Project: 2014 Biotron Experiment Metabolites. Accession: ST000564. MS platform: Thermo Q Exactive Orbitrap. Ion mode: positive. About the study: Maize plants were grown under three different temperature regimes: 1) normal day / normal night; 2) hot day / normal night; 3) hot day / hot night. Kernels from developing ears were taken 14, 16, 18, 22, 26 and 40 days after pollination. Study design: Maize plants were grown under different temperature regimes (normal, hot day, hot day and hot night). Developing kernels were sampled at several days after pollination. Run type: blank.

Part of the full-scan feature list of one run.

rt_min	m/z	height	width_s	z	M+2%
7.58	109.9901	4.0e4	36	-	-
7.58	138.4954	1.1e5	147	-	-
7.58	123.0461	9.9e4	8	-	-
7.58	123.5508	4.1e4	18	-	-
7.60	123.0408	7.8e4	214	-	-
7.60	102.0615	1.4e5	4	-	-
7.61	156.1022	5.2e4	19	-	-
7.61	127.0865	4.5e4	4	-	-
7.61	204.0248	1.2e5	137	-	-
7.62	90.0088	4.6e4	3	-	-
7.62	70.0132	2.8e5	6	-	-
7.62	199.9924	5.6e4	5	-	-
7.62	109.9961	4.0e4	9	-	-
7.63	83.0411	4.4e4	5	-	-
7.64	83.0528	4.7e4	26	-	-
7.64	344.2284	5.1e5	3	1	-
7.64	372.2590	1.3e5	3	-	-
7.64	94.5461	1.2e5	11	-	-
7.64	327.2015	9.9e4	4	-	-
7.64	151.0054	4.1e4	86	-	-
7.65	349.1835	4.0e5	4	1	-
7.65	222.1492	4.5e4	7	-	-
7.65	112.5201	6.6e4	6	-	-
7.66	123.0556	4.7e4	5	-	-
7.66	123.0461	9.1e4	6	-	-
7.66	90.0087	5.2e4	3	-	-
7.67	124.0396	8.0e4	4	-	-
7.67	182.1153	5.4e4	10	-	-
7.68	70.0132	2.4e5	1	-	-
7.69	174.0337	9.1e4	136	-	-
7.69	113.0966	4.3e4	32	-	-
7.69	203.1755	5.9e4	16	-	-
7.70	112.5201	7.1e4	5	-	-
7.70	125.5298	4.5e4	34	-	-
7.70	180.0995	3.0e5	18	-	-
7.70	97.9920	2.2e5	244	-	-
7.70	103.0376	1.1e5	68	-	-
7.70	131.5739	5.1e4	43	-	-
7.70	83.0409	4.7e4	3	-	-
7.71	70.0132	2.7e5	4	-	-
7.71	73.0657	1.0e5	12	-	-
7.71	131.1070	8.5e4	9	-	-
7.71	124.0396	8.4e4	2	-	-
7.71	90.0089	5.5e4	2	-	-
7.72	194.1751	2.2e5	13	1	-
7.72	174.1127	5.4e4	11	-	-
7.72	150.1208	5.3e4	9	-	-
7.72	126.9898	5.1e4	12	-	-
7.72	110.0084	3.9e4	27	-	-
7.72	135.0625	8.2e4	9	-	-
7.72	152.9952	5.2e4	106	-	-
7.73	158.1177	1.5e5	20	-	-
7.74	156.0423	2.3e5	232	-	-
7.74	166.0036	7.3e4	30	-	-
7.74	82.0229	2.1e5	70	-	-
7.74	90.0087	4.6e4	2	-	-
7.75	124.0396	8.8e4	3	-	-
7.76	206.0205	1.2e5	155	-	-
7.76	199.9924	5.5e4	9	-	-
7.77	150.1278	7.4e4	26	-	-
7.78	91.0282	4.1e5	9	-	-
7.78	70.0131	2.3e5	4	-	-
7.79	158.0966	3.5e5	6	1	-
7.80	94.5463	1.4e5	5	-	-
7.80	215.1254	1.1e5	10	-	-
7.80	209.0039	5.3e4	93	-	-
7.80	83.0528	4.5e4	8	-	-
7.81	146.0389	1.2e5	182	-	-
7.81	371.2273	4.6e4	4	-	-
7.82	388.2535	3.0e5	4	1	-
7.82	124.0396	8.8e4	3	-	-
7.82	90.0089	5.5e4	5	-	-
7.82	416.2853	5.2e4	3	-	-
7.82	393.2092	2.0e5	4	-	-
7.83	111.0669	5.1e4	50	-	-
7.83	126.9898	4.9e4	29	-	-
7.83	70.0132	2.7e5	3	-	-
7.83	89.5045	6.6e4	2	-	-
7.84	162.0021	9.0e4	13	-	-
7.84	111.0555	6.0e4	2	-	-
7.85	154.4858	5.3e4	10	-	-
7.85	124.0396	7.7e4	3	-	-
7.86	91.0282	4.2e5	5	-	-
7.86	224.1256	6.4e4	5	-	-
7.86	169.0090	5.9e4	47	-	-
7.86	83.0407	4.5e4	4	-	-
7.87	111.1174	9.0e4	4	-	-
7.89	94.5463	1.2e5	7	-	-
7.89	102.0191	4.0e4	5	-	-
7.89	70.0132	2.5e5	1	-	-
7.89	155.9938	3.9e4	23	-	-
7.90	124.0396	7.7e4	2	-	-
7.90	82.0198	5.0e4	28	-	-
7.90	131.0111	4.1e4	23	-	-
7.92	94.5462	1.5e5	5	-	-
7.92	114.5588	9.9e4	2	-	-
7.92	123.5506	5.0e4	4	-	-
7.93	99.0143	1.3e5	13	-	-
7.93	111.0556	8.0e4	28	-	-
7.94	83.0409	5.3e4	2	-	-
7.94	239.1256	5.2e4	6	-	-
7.94	111.5223	1.8e5	239	-	-
7.94	127.0869	4.3e4	10	-	-
7.95	91.0251	6.8e4	6	-	-
7.95	199.9924	6.4e4	12	-	-
7.95	70.0132	2.7e5	8	-	-
7.95	110.0330	3.9e4	6	-	-
7.96	114.0739	9.2e4	74	-	-
7.96	104.5325	8.1e4	22	-	-
7.96	432.2804	2.4e5	3	1	-
7.96	123.5508	4.4e4	5	-	-
7.97	437.2353	1.6e5	4	1	-
7.97	102.0612	1.5e5	5	-	-
7.97	124.0397	9.0e4	15	-	-
7.98	90.0089	4.5e4	5	-	-
7.98	91.0282	3.9e5	5	-	-
7.98	183.1020	5.6e4	19	-	-
7.99	90.5074	1.1e5	2	-	-
8.00	194.1752	2.7e5	5	1	-
8.00	166.1440	2.5e5	5	-	-
8.00	102.0456	1.6e5	11	-	-
8.00	155.5050	1.1e5	133	-	-
8.00	223.0942	6.7e4	17	-	-
8.00	184.4858	6.5e4	43	-	-
8.00	102.0085	6.1e4	3	-	-
8.00	143.0607	4.2e4	13	-	-
8.00	103.0758	9.0e4	5	-	-
8.00	257.0997	6.3e4	5	-	-
8.01	235.1180	4.2e4	4	-	-
8.02	238.1415	7.0e4	4	-	-
8.03	82.0228	2.0e5	7	-	-
8.03	91.0282	3.9e5	4	-	-
8.03	162.0021	8.1e4	16	-	-
8.04	102.0070	1.7e5	17	-	-
8.04	90.0088	4.7e4	1	-	-
8.04	195.9938	2.5e5	273	-	-
8.04	70.0132	2.4e5	4	-	-
8.04	158.0966	1.9e5	19	-	-
8.05	216.1383	3.4e5	5	1	-
8.05	413.2666	4.1e4	84	-	-
8.06	112.5202	7.0e4	5	-	-
8.06	94.5463	1.3e5	7	-	-
8.07	102.0618	1.6e5	6	-	-
8.07	283.1519	1.1e5	6	-	-
8.08	131.1627	6.9e4	25	-	-
8.08	123.5507	4.8e4	5	-	-
8.08	129.0549	4.2e4	8	-	-
8.09	476.3075	1.7e5	4	1	-
8.09	481.2611	1.2e5	3	-	-
8.09	153.0913	9.1e4	8	-	-
8.09	83.5176	8.9e4	73	-	-
8.11	94.5464	1.6e5	7	-	-
8.11	123.0551	3.9e4	2	-	-
8.12	274.9933	5.8e4	140	-	-
8.14	70.0132	2.4e5	4	-	-
8.14	187.0968	5.1e4	16	-	-
8.14	110.0509	4.3e4	8	-	-
8.15	112.0397	5.5e4	43	-	-
8.15	267.1565	5.1e4	6	-	-
8.16	123.5508	5.3e4	3	-	-
8.17	82.0228	2.0e5	7	-	-
8.17	102.0070	1.7e5	3	-	-
8.17	148.0344	1.1e5	204	-	-
8.17	91.0252	6.9e4	8	-	-
8.17	199.9924	6.0e4	22	-	-
8.17	213.9831	5.3e4	161	-	-
8.19	312.9428	5.5e4	42	-	-
8.19	222.1099	9.6e4	4	-	-
8.19	102.0501	4.3e4	2	-	-
8.20	88.5097	6.1e4	43	-	-
8.20	127.0868	4.0e4	8	-	-
8.20	94.5462	1.4e5	5	-	-
8.20	112.5202	7.4e4	14	-	-
8.20	146.4996	6.9e4	13	-	-
8.20	83.0528	4.7e4	8	-	-
8.21	520.3333	1.3e5	4	1	-
8.21	90.5074	1.1e5	3	-	-
8.21	83.5176	9.0e4	22	-	-
8.21	91.0282	3.7e5	8	-	-
8.22	525.2893	8.2e4	4	-	-
8.24	127.1121	2.3e5	7	-	-
8.24	133.0651	3.9e4	4	-	-
8.24	171.0059	1.4e5	302	-	-
8.24	223.0128	8.2e4	170	-	-
8.25	269.1723	1.4e5	4	1	-
8.25	109.1018	1.3e5	9	-	-
8.25	102.0123	7.8e4	10	-	-
8.25	186.0188	7.8e4	257	-	-
8.25	82.0197	5.5e4	4	-	-
8.25	255.9441	7.9e4	235	-	-
8.25	211.1694	6.2e4	6	-	-
8.25	123.5506	5.1e4	4	-	-
8.25	122.5830	4.3e4	2	-	-
8.26	102.0610	1.4e5	5	-	-
8.27	70.0132	2.3e5	5	-	-
8.27	102.0069	1.7e5	2	-	-
8.27	190.9794	8.3e4	246	-	-
8.28	149.0235	6.7e4	19	-	-
8.28	237.1096	6.2e4	7	-	-
8.28	83.0408	5.3e4	2	-	-
8.28	109.9900	4.4e4	5	-	-
8.28	167.0341	4.0e4	13	-	-
8.29	123.5507	6.1e4	5	-	-
8.30	123.0548	4.3e4	11	-	-
8.31	196.1311	5.6e4	5	-	-
8.31	174.1491	4.3e4	5	-	-
8.32	564.3588	8.1e4	4	-	-
8.32	169.0862	6.9e4	13	-	-
8.32	91.0251	6.0e4	3	-	-
8.32	569.3146	5.9e4	4	1	-
8.32	110.0082	4.6e4	28	-	-
8.32	128.0548	4.0e4	6	-	-
8.32	142.5055	4.6e4	16	-	-
8.33	94.5464	1.5e5	7	-	-
8.33	162.0022	6.9e4	25	-	-
8.33	90.0089	5.6e4	13	-	-
8.34	111.0668	5.4e4	8	-	-
8.35	122.5439	4.0e4	3	-	-
8.35	111.5372	2.5e5	172	-	-
8.35	192.0995	6.9e4	6	-	-
8.35	154.5680	4.3e4	5	-	-
8.36	188.1284	1.6e5	5	-	-
8.36	210.1101	6.0e4	5	-	-
8.37	170.1179	1.8e5	5	-	-
8.38	70.0132	2.4e5	14	-	-
8.38	82.0198	6.1e4	17	-	-
8.38	102.0070	1.6e5	3	-	-
8.38	111.0669	5.0e4	3	-	-
8.39	238.1416	1.2e5	4	-	-
8.39	203.1390	1.0e5	7	-	-
8.39	130.5094	4.9e5	214	-	-
8.39	110.0082	4.6e4	6	-	-
8.40	91.0282	3.4e5	5	-	-
8.40	102.0617	1.6e5	2	-	-
8.40	113.0172	1.3e5	214	-	-
8.40	102.0122	6.8e4	10	-	-
8.40	123.5507	5.2e4	13	-	-
8.40	608.3862	4.3e4	4	-	-
8.41	94.5465	1.4e5	11	-	-
8.41	102.0504	4.6e4	7	-	-
8.42	187.0458	4.5e4	118	-	-
8.42	103.0376	1.4e5	37	-	-
8.42	103.5339	4.4e4	13	-	-
8.42	110.0333	3.9e4	10	-	-
8.42	221.0783	3.9e4	4	-	-
8.44	91.0282	3.3e5	2	-	-
8.45	122.5831	4.2e4	17	-	-
8.45	123.0555	3.9e4	7	-	-
8.46	110.0509	4.5e4	12	-	-
8.47	90.0087	4.7e4	7	-	-
8.47	90.5074	1.0e5	2	-	-
8.47	111.0556	6.5e4	8	-	-
8.48	168.0103	5.3e4	96	-	-
8.49	174.9991	1.3e5	164	-	-
8.49	125.0964	8.0e4	31	-	-
8.49	137.1328	6.6e4	7	-	-
8.50	102.0611	1.6e5	4	-	-
8.50	91.0282	3.3e5	4	-	-
8.50	112.5202	7.6e4	9	-	-
8.51	235.0941	1.1e5	6	-	-
8.51	209.1149	5.0e4	7	-	-
8.51	337.6999	4.8e4	3	-	-
8.51	129.0549	4.2e4	5	-	-
8.51	258.1700	4.5e4	7	-	-
8.52	209.9463	7.4e4	290	-	-
8.52	83.0531	6.3e4	6	-	-
8.52	110.0086	5.0e4	5	-	-
8.52	115.5225	5.5e4	3	-	-
8.52	204.0977	4.9e4	15	-	-
8.53	273.1674	1.3e5	8	-	-
8.53	146.5705	8.8e4	11	-	-
8.53	259.0505	7.5e4	16	-	-
8.53	251.1854	4.8e4	5	-	-
8.53	151.0054	4.7e4	10	-	-
8.54	169.1226	4.0e4	9	-	-
8.54	155.1069	1.1e5	17	-	-
8.54	127.0867	4.8e4	1	-	-
8.54	209.0770	4.0e4	16	-	-
8.55	82.0228	2.2e5	8	-	-
8.55	114.5589	1.4e5	1	-	-
8.55	187.0968	8.3e4	8	-	-
8.55	91.0252	6.4e4	14	-	-
8.55	83.0694	5.5e4	23	-	-
8.55	271.1152	4.7e4	4	-	-
8.56	212.1258	1.2e5	12	-	-
8.56	252.1568	7.8e4	3	-	-
8.56	357.2359	4.3e4	4	-	-
8.57	102.0080	1.5e5	6	-	-
8.57	173.1173	6.8e4	16	-	-
8.57	91.5052	6.6e4	19	-	-
8.57	103.0345	5.3e4	3	-	-
8.57	199.9924	5.2e4	6	-	-
8.57	359.7134	4.5e4	4	-	-
8.57	217.1913	2.1e5	12	-	-
8.57	113.0363	1.7e5	228	-	-
8.57	210.0894	1.4e5	12	-	-
8.57	90.5075	1.3e5	5	-	-
8.58	191.0408	6.1e4	124	-	-
8.59	94.5463	1.4e5	14	-	-
8.59	106.0044	5.3e4	169	-	-
8.60	73.5324	8.6e4	49	-	-
8.60	109.1019	7.5e4	11	-	-
8.60	122.5842	4.1e4	5	-	-
8.60	102.0317	2.2e5	3	-	-
8.60	102.0457	1.5e5	2	-	-
8.60	238.0040	4.0e4	3	-	-
8.61	90.0089	6.4e4	13	-	-
8.61	91.0282	3.4e5	10	-	-
8.61	70.0132	2.2e5	10	-	-
8.61	252.2169	4.8e4	9	-	-
8.62	207.1591	9.9e4	8	-	-
8.62	102.0563	6.7e4	16	-	-
8.63	110.0510	4.3e4	14	-	-
8.63	110.0083	4.1e4	5	-	-
8.63	123.0552	3.9e4	1	-	-
8.63	127.0868	4.5e4	4	-	-
8.64	229.1409	1.9e5	8	-	-
8.64	102.0069	1.7e5	8	-	-
8.64	276.9887	1.2e5	187	-	-
8.64	255.1204	4.7e4	11	-	-
8.65	142.0977	1.6e5	16	-	-
8.66	123.5506	5.5e4	8	-	-
8.67	82.0228	2.4e5	8	-	-
8.68	91.0252	5.7e4	5	-	-
8.68	148.0521	1.5e5	5	-	-
8.68	112.5200	5.5e4	3	-	-
8.68	192.9764	4.7e4	60	-	-
8.68	237.1573	3.9e4	3	-	-
8.68	167.1069	3.9e4	21	-	-
8.69	168.5655	7.9e4	4	-	-
8.69	122.5833	4.6e4	3	-	-
8.69	128.1074	1.1e5	25	-	-
8.69	111.0669	6.5e4	22	-	-
8.70	265.1412	5.6e4	12	-	-
8.70	111.0809	4.8e4	42	-	-
8.71	110.5191	1.4e5	125	-	-
8.71	112.5202	6.4e4	7	-	-
8.71	127.0869	4.2e4	4	-	-
8.71	401.2626	4.1e4	2	-	-
8.72	185.0236	3.7e5	327	-	-
8.72	90.0089	5.1e4	5	-	-
8.72	190.0037	3.9e4	11	-	-
8.73	83.5176	8.7e4	16	-	-
8.73	94.5461	1.6e5	12	-	-
8.73	104.5325	9.5e4	53	-	-
8.73	166.1227	5.4e4	5	-	-
8.74	99.0143	9.8e4	5	-	-
8.74	285.1308	6.5e4	4	-	-
8.74	122.5835	3.9e4	2	-	-
8.75	227.1641	8.8e4	6	-	-
8.75	83.0811	6.2e4	3	-	-
8.75	295.1519	4.1e4	16	-	-
8.76	267.1565	3.2e5	7	1	-
8.76	127.0868	4.1e4	2	-	-
8.76	271.1151	5.9e4	4	-	-
8.77	102.0070	1.7e5	2	-	-
8.77	102.0610	1.0e5	1	-	-
8.78	91.0282	3.1e5	5	-	-
8.80	99.0144	1.2e5	4	-	-
8.80	199.9925	4.9e4	14	-	-
8.81	168.0162	3.1e5	338	-	-
8.81	142.1229	7.5e4	17	-	-
8.81	127.0869	4.4e4	3	-	-
8.82	82.0198	6.8e4	10	-	-
8.82	90.0088	4.9e4	3	-	-
8.82	110.0334	4.0e4	2	-	-
8.82	122.5625	3.9e4	2	-	-
8.82	83.0812	6.3e4	6	-	-
8.82	91.0251	6.2e4	5	-	-
8.82	363.2378	6.0e4	6	-	-
8.82	112.0376	4.9e4	61	-	-
8.82	110.0508	4.5e4	23	-	-
8.83	102.0233	1.4e5	4	-	-
8.83	110.0083	3.9e4	4	-	-
8.85	167.0833	3.7e5	4	-	-
8.85	191.1157	1.4e5	5	-	-
8.85	236.1259	1.3e5	4	-	-
8.85	335.0833	6.5e4	2	-	-
8.85	241.1048	6.2e4	4	-	-
8.85	214.1439	4.8e4	3	-	-
8.85	102.0619	1.7e5	4	-	-
8.85	99.0143	1.1e5	3	-	-
8.85	112.5202	6.9e4	5	-	-
8.85	169.1337	6.7e4	4	-	-
8.85	162.0022	5.2e4	27	-	-
8.85	189.0654	4.0e4	3	-	-
8.86	83.5176	8.5e4	10	-	-
8.86	146.4996	6.6e4	14	-	-
8.86	70.0132	2.2e5	14	-	-
8.86	151.0225	1.6e5	14	-	-
8.86	119.0258	9.0e4	29	-	-
8.86	122.5439	8.1e4	3	-	-
8.86	122.5116	5.5e4	17	-	-
8.86	221.6093	4.6e4	6	-	-
8.86	151.0053	4.1e4	4	-	-
8.87	89.5045	7.4e4	1	-	-
8.87	109.9899	4.4e4	23	-	-
8.87	323.2192	7.6e4	4	-	-
8.88	217.9985	8.5e4	160	-	-
8.88	213.1216	6.5e4	19	-	-
